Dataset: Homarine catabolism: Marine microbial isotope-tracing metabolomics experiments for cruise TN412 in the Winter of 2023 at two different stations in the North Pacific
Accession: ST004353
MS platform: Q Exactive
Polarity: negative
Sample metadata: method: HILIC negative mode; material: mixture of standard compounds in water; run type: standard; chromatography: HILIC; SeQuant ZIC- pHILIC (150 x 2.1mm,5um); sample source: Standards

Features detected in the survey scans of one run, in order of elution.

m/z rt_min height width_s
61.004 18.63 4.4e4 10
61.027 18.66 7.4e4 23
76.987 18.68 2.3e5 6
71.013 18.69 6.5e4 46
93.028 18.69 4.4e4 17
119.035 18.71 5.2e4 7
61.001 18.73 2.0e5 22
213.074 18.73 1.3e5 9
148.062 18.76 5.3e4 20
149.054 18.76 4.7e4 31
176.046 18.76 4.4e4 48
145.097 18.77 1.5e5 18
73.016 18.79 5.9e4 33
137.054 18.79 4.9e4 19
118.004 18.79 4.3e4 17
199.062 18.79 4.2e4 43
141.030 18.82 4.9e4 16
97.003 18.82 4.8e4 21
119.024 18.83 1.6e5 33
61.004 18.83 6.1e4 20
168.077 18.83 4.5e4 5
174.974 18.83 4.1e4 26
61.036 18.85 6.6e4 34
119.035 18.86 5.8e4 8
122.071 18.86 5.3e4 12
211.912 18.86 4.1e4 7
121.051 18.88 4.7e5 102
172.062 18.88 1.5e5 43
152.046 18.88 1.2e5 31
191.057 18.88 8.2e4 14
135.067 18.88 7.3e4 34
169.051 18.88 6.4e4 7
115.014 18.88 4.9e4 46
99.055 18.88 4.8e4 18
165.041 18.88 4.2e4 17
164.065 18.88 4.0e4 7
176.057 18.90 5.4e4 15
204.089 18.90 5.4e4 60
230.105 18.90 4.8e4 33
180.077 18.90 4.3e4 39
146.054 18.91 5.4e4 37
116.034 18.91 4.6e4 8
177.041 18.93 4.7e4 15
72.992 18.93 4.2e4 8
100.003 18.94 5.8e4 38
129.030 18.96 5.0e4 39
167.057 18.99 4.1e4 7
141.066 19.00 4.4e4 9
260.874 19.02 6.2e4 9
61.017 19.05 2.5e5 4
78.958 19.05 1.8e5 13
190.062 19.05 3.9e4 8
61.001 19.07 3.6e5 65
158.925 19.08 4.6e5 12
260.861 19.08 7.9e4 10
183.067 19.08 7.5e4 15
155.035 19.08 7.2e4 6
172.051 19.08 5.7e4 31
185.046 19.08 5.1e4 24
241.084 19.08 4.9e4 15
131.035 19.10 4.9e5 48
89.013 19.10 1.6e5 6
300.854 19.10 6.0e4 12
176.082 19.10 5.3e4 29
119.035 19.10 4.9e4 4
200.057 19.10 4.8e4 23
158.072 19.10 4.6e4 50
162.030 19.10 4.5e4 46
207.088 19.10 4.2e4 13
85.003 19.10 4.0e4 10
130.040 19.11 4.3e5 6
121.040 19.11 2.3e5 74
125.035 19.11 2.0e5 8
76.987 19.11 1.4e5 6
173.083 19.11 1.3e5 6
203.093 19.11 7.0e4 6
85.040 19.11 6.2e4 14
97.003 19.11 5.0e4 10
199.062 19.11 4.8e4 6
124.051 19.13 3.2e5 31
138.931 19.13 1.6e5 14
140.046 19.13 1.6e5 6
137.035 19.13 1.5e5 52
154.061 19.13 7.4e4 9
93.045 19.13 5.2e4 46
61.027 19.14 6.1e4 18
141.066 19.14 4.7e4 48
199.073 19.14 4.2e4 13
229.084 19.14 4.2e4 10
137.054 19.14 3.9e4 7
168.077 19.16 4.3e4 7
99.925 19.17 4.1e4 25
124.051 19.19 3.0e5 6
141.030 19.19 6.6e4 29
149.035 19.19 6.5e4 36
61.004 19.19 4.5e4 7
99.055 19.19 4.5e4 28
94.992 19.22 8.2e4 77
124.051 19.28 3.1e5 8
117.020 19.28 7.9e4 5
162.078 19.28 7.4e4 47
219.088 19.28 6.8e4 11
225.089 19.28 6.5e4 18
177.041 19.28 5.2e4 10
61.027 19.31 6.6e4 13
84.044 19.31 5.6e4 72
80.916 19.31 4.0e4 17
61.036 19.33 8.1e4 43
147.055 19.33 4.1e4 11
190.062 19.34 4.4e4 13
61.002 19.36 2.3e5 4
61.017 19.38 4.3e5 12
61.017 19.38 2.2e5 10
211.912 19.38 7.6e4 8
112.998 19.38 4.2e4 28
199.062 19.38 4.1e4 14
72.992 19.39 6.3e4 26
188.094 19.39 4.6e4 13
96.044 19.39 4.3e4 18
114.933 19.39 4.1e4 52
226.073 19.39 4.0e4 26
217.073 19.39 4.0e4 7
61.027 19.50 6.7e4 24
176.057 19.50 5.5e4 28
168.077 19.50 4.1e4 5
178.073 19.50 4.0e4 13
108.044 19.50 4.0e4 15
61.017 19.53 2.3e5 9
148.062 19.53 4.2e4 16
215.009 19.55 5.2e4 124
173.104 19.56 2.8e5 22
76.987 19.58 2.4e5 5
119.035 19.58 4.5e4 28
241.923 19.61 4.5e4 15
220.945 19.62 4.1e4 11
131.082 19.64 8.4e4 21
155.035 19.64 4.2e4 19
61.115 19.65 1.5e5 9
169.051 19.65 4.8e4 30
190.918 19.67 4.3e4 28
199.062 19.68 4.5e4 29
212.017 19.68 4.2e4 80
61.037 19.68 4.2e4 7
149.962 19.70 5.2e4 27
61.005 19.72 5.0e4 17
226.904 19.72 4.1e4 22
212.131 19.72 4.0e4 6
174.974 19.75 4.5e4 60
155.045 19.75 4.0e4 20
61.002 19.78 2.0e5 6
176.082 19.78 5.2e4 6
164.065 19.78 5.1e4 47
115.014 19.78 4.9e4 20
122.071 19.78 4.4e4 40
229.084 19.78 4.0e4 25
185.046 19.78 4.0e4 15
123.030 19.79 4.5e4 13
207.088 19.79 4.0e4 20
115.050 19.79 3.9e4 20
274.909 19.82 3.9e4 19
61.027 19.84 7.2e4 40
76.987 19.86 3.2e5 7
137.940 19.87 1.4e5 23
101.023 19.89 4.7e5 19
61.017 19.90 4.1e5 16
124.051 19.90 3.0e5 40
111.019 19.90 1.9e5 30
151.062 19.90 9.0e4 6
200.094 19.90 6.8e4 58
146.054 19.90 5.1e4 24
172.051 19.90 4.6e4 40
121.051 19.92 4.5e5 35
69.008 19.92 2.3e5 22
179.057 19.92 7.6e4 57
72.992 19.92 6.1e4 32
96.019 19.92 5.3e4 6
177.041 19.92 4.6e4 20
128.034 19.92 4.3e4 26
80.916 19.92 4.2e4 14
182.056 19.92 4.1e4 45
61.036 19.93 8.3e4 19
170.046 19.93 4.6e4 8
96.044 19.93 4.4e4 20
112.998 19.98 5.5e4 22
148.112 19.98 3.9e4 12
157.011 19.99 4.4e4 14
214.080 20.01 1.6e5 246
230.105 20.01 4.2e4 17
213.074 20.03 1.5e5 10
117.019 20.03 8.8e4 18
203.057 20.03 4.3e4 44
155.035 20.04 4.4e4 12
116.034 20.06 4.5e4 18
63.999 20.10 6.4e4 69
95.979 20.12 5.1e4 25
123.038 20.13 4.7e4 17
146.024 20.13 4.3e4 30
111.936 20.18 4.2e4 25
207.953 20.21 5.5e4 19
212.018 20.21 4.2e4 32
